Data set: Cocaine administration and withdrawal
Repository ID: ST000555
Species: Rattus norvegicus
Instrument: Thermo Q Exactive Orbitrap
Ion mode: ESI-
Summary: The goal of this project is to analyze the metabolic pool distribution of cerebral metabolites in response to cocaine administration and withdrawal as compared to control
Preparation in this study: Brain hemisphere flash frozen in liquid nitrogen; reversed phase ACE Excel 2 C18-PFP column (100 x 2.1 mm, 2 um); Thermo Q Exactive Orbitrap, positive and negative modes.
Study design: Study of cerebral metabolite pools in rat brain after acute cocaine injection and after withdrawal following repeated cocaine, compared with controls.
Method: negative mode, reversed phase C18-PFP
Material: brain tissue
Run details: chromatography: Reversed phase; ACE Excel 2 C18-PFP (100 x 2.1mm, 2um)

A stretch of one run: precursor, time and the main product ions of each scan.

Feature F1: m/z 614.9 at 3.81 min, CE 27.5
423.5[5];570.5[6];577.2[7];581.6[100];594.9[5];599.3[58];601.3[5];603.9[15];605.6[4]

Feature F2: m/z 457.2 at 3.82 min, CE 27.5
311.2[6];313.1[16];314.2[4];343.1[21];344.3[6];345.2[100];346.2[21];375.1[60];376.2[19];377.2[97];378.3[20]

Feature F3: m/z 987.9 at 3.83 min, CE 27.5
728.6[29];729.5[4];755.2[5];756.4[6];757.0[11];757.7[10];763.9[36];764.5[29];765.2[14];783.2[7];784.0[6];791.8[13];792.8[100];793.6[16];841.2[11];850.3[15];887.4[12];888.2[16];910.2[9];923.2[6];969.2[7];978.6[6]

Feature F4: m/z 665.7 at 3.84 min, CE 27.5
627.8[3];632.5[100];633.4[4];652.0[9]

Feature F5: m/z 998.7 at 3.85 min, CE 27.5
739.7[19];760.7[7];761.5[6];768.1[15];769.0[8];775.2[88];776.1[13];778.3[14];779.4[6];792.4[9];802.6[23];803.7[100];804.5[14];852.1[10];861.2[20];898.4[9];899.4[9];905.0[6];968.8[14];976.6[6];977.9[61];989.8[7]

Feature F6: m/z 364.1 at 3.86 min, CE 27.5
127.0[100];128.0[7];161.0[5];187.2[6];235.0[100];236.0[13];238.2[4];256.1[21];273.1[8];274.2[4];288.1[24];289.2[14];300.1[13];305.0[14];314.2[10];319.2[4];320.2[17];332.1[70];333.2[13];346.2[5];349.1[30];350.2[6]

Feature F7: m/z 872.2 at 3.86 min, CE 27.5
467.2[4];499.4[9];522.4[5];681.4[7];695.3[4];738.5[23];739.4[100];740.5[28];759.8[4];792.2[17];792.9[54];793.7[14];806.0[4];827.2[5];828.0[7];841.3[40];842.6[6];850.1[89];850.9[33];851.6[7];854.1[4];856.4[5]

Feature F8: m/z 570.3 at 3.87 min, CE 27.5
376.2[42];377.3[10];388.3[4];408.2[100];409.3[17];432.2[4];450.0[3];538.1[8]

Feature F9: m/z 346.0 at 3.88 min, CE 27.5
162.0[100]

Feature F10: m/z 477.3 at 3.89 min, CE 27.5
233.2[3];343.2[3];391.2[100];392.4[21];415.3[75];416.3[18];441.3[3];459.3[64];460.3[19]

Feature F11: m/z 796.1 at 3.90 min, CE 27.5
717.0[14];737.1[10];741.9[10];751.5[8];755.3[34];756.1[24];759.2[18];765.4[57];769.5[19];771.3[27];772.2[17];773.8[19];774.8[12];775.4[25];776.0[19];776.6[12];779.3[8];780.1[100];781.3[63];783.9[21];786.0[83];786.8[22]

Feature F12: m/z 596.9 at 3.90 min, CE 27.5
423.5[7];556.2[6];563.6[7];573.9[8];577.5[8];578.4[32];580.3[5];581.3[15];585.1[39];585.9[100]

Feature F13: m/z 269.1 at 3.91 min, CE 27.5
225.0[100]

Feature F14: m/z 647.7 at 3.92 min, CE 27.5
473.8[3];570.3[4];572.0[5];580.5[3];593.1[3];599.5[3];602.3[9];607.0[15];610.3[4];614.3[39];616.4[3];618.0[5];628.0[20];629.2[10];631.2[23];632.3[9];635.6[100];636.3[13];638.4[5]

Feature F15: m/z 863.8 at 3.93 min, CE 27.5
726.3[3];764.0[4];768.2[5];773.8[4];799.2[9];800.1[3];803.0[8];803.6[3];809.5[14];813.1[5];819.4[8];831.7[6];836.6[4];837.8[26];841.9[26];842.9[7];843.9[25];845.0[6];845.9[5];847.9[100];851.6[5];853.8[55]

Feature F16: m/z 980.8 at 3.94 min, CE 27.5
721.6[35];742.4[15];743.4[5];748.2[9];750.1[26];751.0[6];757.2[100];758.1[20];776.5[6];785.3[99];786.1[88];834.1[13];835.2[5];843.2[17];844.2[6];880.7[25];881.7[12];903.4[11];916.2[6];949.8[10];962.7[11];971.6[10]

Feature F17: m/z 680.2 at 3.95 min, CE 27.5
661.5[4];662.2[5];669.3[100]

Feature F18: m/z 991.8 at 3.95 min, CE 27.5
693.3[6];732.7[22];733.6[4];742.3[5];754.3[10];761.2[15];764.5[14];765.4[7];768.2[90];769.1[17];787.0[4];795.7[23];796.6[100];797.4[16];845.2[7];853.9[9];854.5[15];855.2[5];891.6[12];892.5[5];960.9[5];982.9[4]

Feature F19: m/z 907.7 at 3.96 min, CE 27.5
349.2[7];789.3[7];803.7[5];819.4[6];871.1[6];876.3[14];877.0[13];880.5[5];881.9[12];882.5[13];883.3[9];884.3[5];885.2[11];886.1[13];887.2[25];888.1[7];891.2[71];892.3[64];893.2[9];895.2[23];897.0[100];897.9[17]

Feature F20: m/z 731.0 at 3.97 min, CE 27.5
365.1[7];449.2[4];609.2[4];619.1[3];635.0[4];639.5[7];646.0[3];661.0[4];667.1[6];668.4[12];669.0[5];675.9[100];687.3[4];688.2[6];691.2[13];697.6[9];705.3[12];711.6[4];712.3[6];715.6[13];719.3[12]

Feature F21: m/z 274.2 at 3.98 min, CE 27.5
200.0[5];230.1[100];231.2[16]

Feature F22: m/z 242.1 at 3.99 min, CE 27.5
181.1[49];182.1[5];197.1[6];213.1[3];225.0[100];226.1[10]

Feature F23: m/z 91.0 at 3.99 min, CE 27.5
59.0[4];70.9[7];75.0[1];88.8[3];91.0[100]

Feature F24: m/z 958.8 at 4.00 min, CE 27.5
733.4[7];738.7[3];747.6[5];748.3[4];762.7[7];763.5[6];784.7[5];906.6[10];912.8[22];913.6[9];919.5[4];921.5[38];922.4[25];927.8[18];928.8[8];935.0[32];936.4[53];937.1[70];938.0[12];941.7[4];943.8[100];944.5[13]

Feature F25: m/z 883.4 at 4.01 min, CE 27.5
536.4[4];632.4[5];673.3[3];708.4[4];752.4[100];753.5[39]

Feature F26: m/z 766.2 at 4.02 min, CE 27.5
687.1[12];697.2[17];707.3[12];712.3[8];719.9[10];725.7[69];729.8[16];731.8[16];735.7[82];736.5[12];739.7[19];741.5[58];742.2[44];744.5[23];745.6[74];746.4[32];748.3[7];750.3[36];751.5[100];752.2[41];756.3[81];757.1[17]

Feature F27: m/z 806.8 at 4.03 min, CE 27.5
650.0[5];684.4[3];763.0[3];774.4[4];775.2[6];784.0[8];788.0[6];790.1[5];791.2[100]

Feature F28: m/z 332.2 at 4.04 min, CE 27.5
167.1[6];211.1[13];245.1[100];246.1[6]

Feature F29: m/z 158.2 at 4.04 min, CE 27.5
71.1[1];85.0[1];111.1[1];112.1[1];113.1[1];125.9[1];139.1[1];140.2[1];158.3[100]

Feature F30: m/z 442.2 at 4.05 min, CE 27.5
128.0[29];146.0[36];146.9[5];182.1[8];194.1[5];203.1[9];208.1[7];269.2[19];296.4[4];313.1[48];314.4[8];336.3[4];352.3[14];355.3[6];367.5[4];380.2[5];398.2[27];399.3[4];410.3[5];412.2[4];424.1[100];425.1[26]
